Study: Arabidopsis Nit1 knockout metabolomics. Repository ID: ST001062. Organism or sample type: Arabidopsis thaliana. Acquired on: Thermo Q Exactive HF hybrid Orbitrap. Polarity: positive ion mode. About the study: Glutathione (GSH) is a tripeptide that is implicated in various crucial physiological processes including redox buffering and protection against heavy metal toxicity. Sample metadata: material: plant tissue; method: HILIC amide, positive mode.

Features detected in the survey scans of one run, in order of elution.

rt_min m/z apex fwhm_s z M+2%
5.80 492.2082 9.6e5 3 1 -
5.81 388.1606 8.3e6 3 1 2
5.81 575.5041 5.0e6 3 1 11
5.81 573.4884 4.9e6 3 1 -
5.81 631.2770 3.3e6 2 1 -
5.81 852.5597 2.1e6 3 1 14
5.81 850.5446 2.0e6 3 1 -
5.81 298.1500 2.0e6 15 1 -
5.81 835.5333 1.0e6 3 1 17
5.81 833.5180 1.0e6 3 1 -
5.81 332.2005 9.9e5 3 1 -
5.81 119.0163 3.1e6 8 - -
5.81 205.1226 1.1e6 4 - -
5.82 158.0272 5.4e6 9 1 5
5.82 262.1189 1.3e6 3 1 -
5.84 144.0657 3.1e6 3 1 -
5.84 152.0741 3.1e6 4 - -
5.84 490.2288 2.3e6 4 1 -
5.84 305.1500 1.6e6 4 1 -
5.84 84.0445 1.1e6 38 - -
5.85 265.1186 2.3e6 3 1 -
5.85 338.1238 2.0e6 3 1 13
5.85 381.2024 2.0e6 3 1 -
5.85 118.0652 1.8e6 2 1 -
5.85 500.1766 1.7e6 3 - -
5.85 180.0868 1.3e6 3 - -
5.86 305.0871 8.2e6 6 1 2
5.86 156.1133 4.7e6 9 1 -
5.86 143.0341 4.1e6 6 1 -
5.86 146.0635 4.0e6 23 - -
5.86 409.1110 2.2e6 3 1 -
5.86 339.0715 1.8e6 4 - -
5.86 384.1657 1.5e6 6 1 -
5.86 422.2026 1.5e6 3 1 -
5.86 116.0707 9.7e5 12 - -
5.87 358.1499 5.7e6 5 1 3
5.87 471.1769 1.1e6 3 1 -
5.87 100.0758 8.2e6 13 - -
5.87 501.1873 2.1e6 3 1 -
5.88 126.0664 7.6e6 5 1 -
5.88 382.1899 3.2e6 3 1 -
5.88 220.1368 2.7e6 4 1 3
5.88 144.9823 1.8e6 14 - -
5.88 214.0851 1.0e6 4 - -
5.89 172.0970 4.2e6 4 1 -
5.89 277.1286 3.7e6 5 - -
5.89 134.0635 2.2e6 5 - -
5.89 314.0921 2.0e6 4 - -
5.89 633.2928 1.4e6 4 1 -
5.89 254.1250 1.1e6 4 - -
5.90 126.0663 8.1e6 4 1 -
5.91 165.0946 4.2e6 3 1 5
5.91 287.0553 3.6e6 3 1 -
5.91 374.1449 2.0e6 3 1 -
5.91 327.1475 1.7e6 4 1 -
5.91 449.1084 1.3e6 4 - -
5.91 339.1080 1.3e6 6 - -
5.91 310.0780 1.2e6 3 - -
5.91 205.1372 9.8e5 3 - -
5.92 433.1134 7.9e6 4 1 5
5.92 552.2081 2.4e6 3 1 -
5.92 66.1279 2.2e6 3 - -
5.92 367.1689 1.2e6 4 1 -
5.93 186.0223 1.3e6 3 - -
5.94 379.0430 7.5e6 5 1 9
5.94 363.0691 6.8e6 5 1 -
5.94 340.0793 3.2e6 5 - -
5.94 305.1501 1.6e6 3 1 -
5.94 424.1819 1.5e6 5 1 -
5.94 386.1451 1.3e6 15 1 -
5.94 541.3593 1.1e6 4 - -
5.94 385.1245 1.1e6 7 1 -
5.94 703.1491 2.2e6 6 1 -
5.94 219.1163 1.5e6 3 - -
5.95 236.1317 1.5e6 4 - -
5.96 175.0392 6.4e6 7 - -
5.96 147.0442 3.5e6 7 - -
5.96 175.1483 2.0e6 3 1 -
5.96 119.0493 1.9e6 7 1 -
5.96 91.0543 1.9e6 6 - -
5.96 188.1282 9.8e5 26 - -
5.96 354.1762 7.0e6 3 1 -
5.96 383.1276 3.4e6 3 1 -
5.96 344.1029 1.4e6 3 1 -
5.97 381.2024 1.2e6 3 - -
5.97 245.1863 1.0e6 5 - -
5.98 221.0845 3.2e6 3 1 -
5.98 500.1555 2.2e6 3 1 -
5.98 558.1911 1.4e6 3 1 24
5.98 91.0544 1.3e6 3 - -
5.98 365.0929 1.1e6 3 - -
5.99 147.0475 6.3e6 4 1 5
5.99 496.1058 4.2e6 3 1 -
5.99 479.0795 4.1e6 3 1 7
5.99 381.1119 2.4e6 3 1 -
5.99 478.2131 1.8e6 2 1 -
5.99 366.1012 1.6e6 3 - -
5.99 99.7785 1.4e6 3 - -
5.99 380.1040 1.2e6 3 - -
5.99 313.1123 1.1e6 4 - -
5.99 219.0590 1.0e6 3 - -
5.99 165.0582 6.7e6 4 1 5
5.99 448.2025 2.2e6 2 - -
6.00 528.1804 1.2e6 2 1 -
6.01 485.1659 6.2e6 6 1 7
6.01 483.1220 4.4e6 3 1 9
6.01 449.0688 4.4e6 2 1 -
6.01 355.1870 2.9e6 3 1 -
6.01 418.1919 2.6e6 2 1 -
6.01 351.1016 2.4e6 3 1 -
6.01 470.1452 2.3e6 3 1 -
6.01 189.0484 2.2e6 2 - -
6.01 118.0652 2.1e6 17 - -
6.01 174.0374 2.0e6 2 - -
6.01 377.1459 2.0e6 3 1 -
6.01 498.1699 1.9e6 2 1 -
6.01 350.0937 1.5e6 3 - -
6.01 208.0571 1.4e6 3 - -
6.01 117.0574 1.2e6 3 - -
6.01 92.2759 1.2e6 3 - -
6.01 190.0561 1.1e6 2 - -
6.01 162.0373 1.1e6 2 - -
6.01 304.0424 1.0e6 2 - -
6.01 173.0297 9.9e5 2 - -
6.03 498.0930 5.3e6 3 1 -
6.03 418.1362 1.9e6 3 - -
6.04 328.0886 2.7e6 3 - -
6.04 90.0915 2.4e6 3 - -
6.04 388.1243 2.2e6 3 1 -
6.04 635.2716 1.1e6 3 1 -
6.04 222.0799 1.0e6 13 - -
6.05 234.0988 2.1e6 3 - -
6.06 100.0758 8.1e6 13 - -
6.06 387.1399 2.9e6 2 1 -
6.06 141.0869 2.0e6 4 1 -
6.06 502.1924 7.7e6 3 1 5
6.06 367.1691 3.5e6 4 1 5
6.06 530.2248 2.2e6 3 1 -
6.06 219.1164 1.0e6 3 - -
6.07 507.1479 4.7e6 2 1 -
6.07 156.1133 4.5e6 12 - -
6.07 523.1219 3.3e6 2 1 -
6.07 379.0430 2.2e6 5 - -
6.07 363.0691 1.4e6 4 1 -
6.07 684.2505 1.1e6 2 1 -
6.07 529.2035 1.0e6 2 - -
6.07 168.0769 1.0e6 3 - -
6.07 543.2196 9.8e5 2 1 -
6.08 325.1034 3.2e6 3 1 -
6.08 148.0606 1.2e6 8 - -
6.09 160.1333 2.4e6 3 1 -
6.09 516.1805 2.2e6 3 1 -
6.09 360.1657 2.2e6 4 1 -
6.10 418.1362 7.9e6 2 1 -
6.10 355.1868 2.1e6 2 1 -
6.10 568.2607 1.8e6 2 1 -
6.10 348.2749 1.5e6 4 1 -
6.10 400.1470 1.1e6 3 - -
6.11 262.1189 1.9e6 3 1 -
6.11 356.1343 1.4e6 3 1 -
6.11 342.1349 1.3e6 4 1 -
6.11 340.1430 1.2e6 3 - -
6.11 360.1081 9.6e5 2 1 -
6.12 170.0927 2.4e6 4 1 -
6.12 140.0344 1.6e6 3 - -
6.12 563.1700 1.5e6 3 1 -
6.12 581.1807 1.1e6 3 1 -
6.12 334.1499 1.0e6 2 - -
6.13 472.1611 3.3e6 5 1 -
6.13 174.1370 1.2e6 3 - -
6.13 333.1561 1.8e6 3 1 -
6.13 487.1929 1.7e6 2 1 -
6.13 501.1873 1.6e6 2 - -
6.14 118.0976 1.8e6 4 1 -
6.15 566.2452 1.6e6 2 1 -
6.15 153.0409 1.3e6 3 - -
6.15 328.1368 1.0e6 2 - -
6.16 561.2198 3.4e6 3 1 8
6.16 102.1279 1.8e6 5 1 -
6.16 368.1744 1.1e6 2 - -
6.16 502.1714 3.9e6 5 1 5
6.16 471.1438 2.9e6 2 - -
6.16 417.1332 2.2e6 2 - -
6.16 497.0900 1.9e6 2 1 -
6.16 309.0909 1.1e6 3 1 -
6.16 462.1400 1.1e6 2 1 -
6.16 540.1275 1.0e6 5 1 -
6.16 349.1723 9.9e5 3 1 -
6.17 120.1021 1.8e6 3 - -
6.17 118.0864 1.6e6 13 1 -
6.18 270.1550 1.9e6 2 - -
6.19 378.1398 1.5e6 2 1 -
6.19 413.1026 2.2e6 2 - -
6.19 118.0652 1.7e6 4 - -
6.19 608.1588 1.5e6 2 1 -
6.19 245.1318 9.5e5 2 - -
6.20 422.1626 2.9e6 2 - -
6.20 429.0765 2.3e6 2 - -
6.20 239.1127 1.7e6 5 - -
6.20 159.1241 1.2e6 3 - -
6.22 196.8229 2.7e6 2 - -
6.22 195.3092 2.6e6 3 - -
6.22 381.8355 1.5e6 5 - -
6.23 199.4618 4.6e6 5 - -
6.23 192.7526 4.3e6 5 - -
6.23 199.0715 2.0e6 2 - -
6.24 114.0915 4.6e6 7 - -
6.24 98.0288 2.6e6 5 - -
6.24 98.0308 2.5e6 5 - -
6.24 400.7402 2.5e6 5 - -
6.24 381.8413 2.4e6 5 - -
6.24 67.2054 2.4e6 5 - -
6.24 98.2770 2.1e6 5 - -
6.24 98.2789 1.6e6 5 - -
6.24 213.0966 1.2e6 5 - -
6.24 146.5417 9.8e5 5 - -
6.25 87.0683 4.6e6 4 - -
6.25 152.0377 4.4e6 3 - -
6.25 178.1263 4.0e6 3 - -
6.25 400.7464 2.4e6 5 - -
6.26 395.1121 4.2e6 4 - -
6.26 65.1292 2.4e6 5 - -
6.26 373.1825 1.6e6 2 - -
6.26 65.1302 1.2e6 5 - -
6.27 196.1124 6.0e6 3 - -
6.27 391.2581 2.7e6 2 - -
6.27 389.0068 1.9e6 3 - -
6.27 393.2534 1.3e6 6 - -
6.27 215.0866 3.5e6 7 - -
6.28 199.4589 3.3e6 3 - -
6.28 283.1325 1.7e6 3 - -
6.29 196.0837 4.2e6 5 - -
6.29 310.1649 4.2e6 3 2 -
6.29 384.1868 2.3e6 2 - -
6.29 364.1240 1.8e6 2 - -
6.30 195.3123 3.6e6 5 - -
6.30 196.8200 3.3e6 5 - -
6.31 88.0758 6.9e6 4 - -
6.31 196.0866 1.7e6 3 - -
6.31 86.0603 1.4e6 7 - -
6.31 196.0442 1.6e6 2 - -
6.32 145.0497 2.0e6 3 - -
6.32 85.0285 2.0e6 4 - -
6.33 97.0285 1.1e6 3 - -
6.33 207.0652 1.1e6 5 - -
6.34 239.1127 7.2e6 4 1 -
6.34 150.0551 6.0e6 3 - -
6.34 508.1886 1.3e6 4 - -
6.34 326.1271 1.2e6 3 - -
6.34 163.0603 1.1e6 3 - -
6.34 487.1927 5.8e6 3 1 -
6.34 215.1505 3.1e6 3 - -
6.34 168.0657 2.7e6 3 - -
6.34 507.1646 1.8e6 3 1 -
6.35 151.0789 4.0e6 4 - -
6.35 313.1319 3.3e6 4 - -
6.36 205.1007 6.7e6 3 1 -
6.36 400.1572 2.8e6 3 1 -
6.36 408.1153 7.1e6 2 1 -
6.36 207.1381 2.5e6 2 - -
6.36 473.2024 1.8e6 2 - -
6.36 158.0814 1.4e6 14 - -
6.36 180.1019 1.3e6 2 - -
6.37 152.0568 7.5e6 3 1 -
6.37 347.1136 7.4e6 3 1 4
6.37 619.2768 5.7e6 3 1 9
6.37 429.0767 3.9e6 9 1 19
6.38 814.3336 3.7e6 4 1 16
6.38 118.0652 1.9e6 14 1 -
6.38 102.1279 1.5e6 31 - -
6.38 506.2234 9.7e5 3 - -
6.39 483.1648 4.6e6 3 1 -
6.39 406.1362 1.3e6 3 1 -
6.39 403.1175 1.7e6 3 1 -
6.39 74.0965 1.5e6 7 - -
6.40 608.1594 3.9e6 5 - -
6.40 210.0877 1.8e6 4 - -
6.40 309.1573 1.5e6 2 2 -
6.40 144.9823 1.0e6 12 - -
6.41 358.1501 5.1e6 4 1 -
6.41 413.1027 5.1e6 9 1 -
6.41 374.2025 4.1e6 3 1 -
6.41 150.1127 2.1e6 4 - -
6.41 185.1399 1.2e6 3 - -
6.42 352.1607 8.3e6 3 1 -
6.42 76.0758 3.1e6 2 - -
6.42 385.1069 1.5e6 2 1 -
6.42 207.0694 1.3e6 4 - -
6.42 100.0758 7.8e6 8 - -
6.42 197.1730 1.8e6 33 - -
6.42 194.1543 1.3e6 30 - -
6.43 611.1613 8.1e6 4 1 7
6.43 502.1712 2.3e6 3 1 -
6.43 350.0876 2.0e6 3 1 -
6.43 162.0762 1.2e6 3 - -
6.44 216.0857 4.2e6 33 1 -
6.44 340.1607 3.8e6 3 1 -
6.44 492.2082 1.1e6 3 1 -
6.45 482.2238 4.5e6 6 1 5
6.45 118.0864 2.8e6 8 - -
6.45 326.1448 1.7e6 3 - -
6.45 408.1154 1.2e6 3 - -
6.45 76.0758 5.2e6 4 1 -
6.45 255.1125 3.5e6 8 - -
6.45 218.0459 3.1e6 14 1 6
6.45 231.1706 2.0e6 3 1 -
6.45 341.1745 1.3e6 4 - -
6.45 156.1133 1.2e6 14 - -
6.46 443.1599 3.2e6 2 1 -
6.46 116.0707 1.4e6 3 - -
6.47 333.1561 1.5e6 3 - -
6.47 230.1866 1.4e6 4 1 -
6.48 465.0968 8.7e6 3 1 2
6.48 660.1535 2.4e6 3 1 11
6.48 199.1886 1.0e6 31 - -
6.48 232.1198 9.7e5 28 - -
6.50 480.1693 2.7e6 2 1 -
6.50 359.2182 1.3e6 2 1 -
6.50 255.1585 1.2e6 3 - -
6.50 63.5389 1.1e6 3 - -
6.50 675.2262 9.9e5 2 1 -
6.51 177.1058 2.6e6 4 1 6
6.52 160.1334 4.6e6 4 1 -
6.52 490.2287 1.1e6 3 1 -
6.52 483.1649 2.9e6 3 1 -
6.52 203.2233 1.7e6 4 - -
6.52 146.1653 1.4e6 6 - -
6.52 174.1127 1.4e6 4 - -
6.52 190.1076 1.3e6 9 1 -
6.54 100.0759 6.8e6 4 - -
6.54 358.2076 3.2e6 2 - -
6.54 245.0593 1.7e6 2 - -
6.54 181.0531 1.7e6 3 - -
6.54 397.1727 1.5e6 2 - -
6.54 335.1319 1.3e6 2 - -
6.54 285.1231 1.3e6 2 - -
6.55 151.0967 4.1e6 2 1 -
6.55 313.1499 2.8e6 2 1 -
6.55 441.1792 2.3e6 2 1 -
6.55 249.0873 2.2e6 2 1 -
6.55 196.0557 2.2e6 2 - -
6.55 285.1482 2.0e6 2 - -
6.55 196.0747 2.0e6 3 - -
6.55 464.1684 1.6e6 2 1 -
6.55 193.1261 1.1e6 2 - -
6.55 129.0659 1.1e6 2 - -
6.55 438.1975 1.0e6 1 - -
6.55 240.0717 9.8e5 2 - -
6.55 146.1177 9.5e5 2 - -
6.55 74.0965 2.5e6 9 - -
6.55 155.0340 1.1e6 2 - -
6.56 700.2821 2.0e6 3 1 -
6.56 73.0649 9.5e5 2 - -
6.57 184.1157 4.8e6 3 1 4
6.57 185.1234 2.9e6 3 - -
6.57 356.1455 9.5e5 3 - -
6.58 494.1187 7.7e6 3 1 12
6.58 96.0809 4.4e6 3 1 -
6.58 381.1404 4.4e6 3 1 9
6.58 136.1122 2.2e6 3 1 -
6.58 103.5382 1.8e6 3 - -
6.58 170.1000 1.1e6 3 - -
6.58 103.5405 1.1e6 3 - -
6.58 539.1768 1.0e6 3 1 -
6.58 63.0258 1.0e6 3 - -
6.58 234.0983 3.8e6 3 1 10
6.58 180.0691 1.7e6 3 - -
6.59 88.0758 7.5e6 3 - -
6.59 358.1500 5.6e6 4 1 -
6.59 179.1068 3.3e6 3 1 -
6.59 382.1724 1.3e6 2 1 -
6.59 163.1119 1.3e6 3 - -
6.59 129.1023 1.0e6 5 - -
6.61 402.1399 1.9e6 2 1 -
6.61 339.1192 7.1e6 3 1 14
6.61 443.2981 6.1e6 2 1 -
6.61 164.1106 6.1e6 5 1 5
6.61 524.1773 4.2e6 5 1 8
6.61 355.1181 2.6e6 4 1 -
6.61 490.1927 1.1e6 4 1 -
6.61 369.1084 1.0e6 4 1 -
6.62 222.0434 1.0e6 3 - -
6.63 480.1693 1.5e6 2 1 -
6.63 193.0500 1.1e6 3 - -
6.63 458.1299 1.0e6 3 - -
6.63 325.1073 1.0e6 4 1 -
6.64 235.1114 6.3e6 2 1 4
6.64 251.1063 2.2e6 2 - -
6.64 486.1613 1.7e6 3 1 -
6.64 373.1288 1.1e6 2 1 -
6.64 380.1567 1.1e6 2 - -
6.64 176.0742 6.8e6 2 1 5
6.64 161.0632 3.2e6 1 1 -
6.64 256.1393 2.8e6 3 - -
6.64 395.1918 2.6e6 3 1 -
6.64 198.0874 2.0e6 3 - -
6.64 84.9114 1.8e6 4 - -
6.64 239.1128 1.5e6 3 - -
6.64 358.1137 1.4e6 3 1 -
6.64 132.0843 1.2e6 2 - -
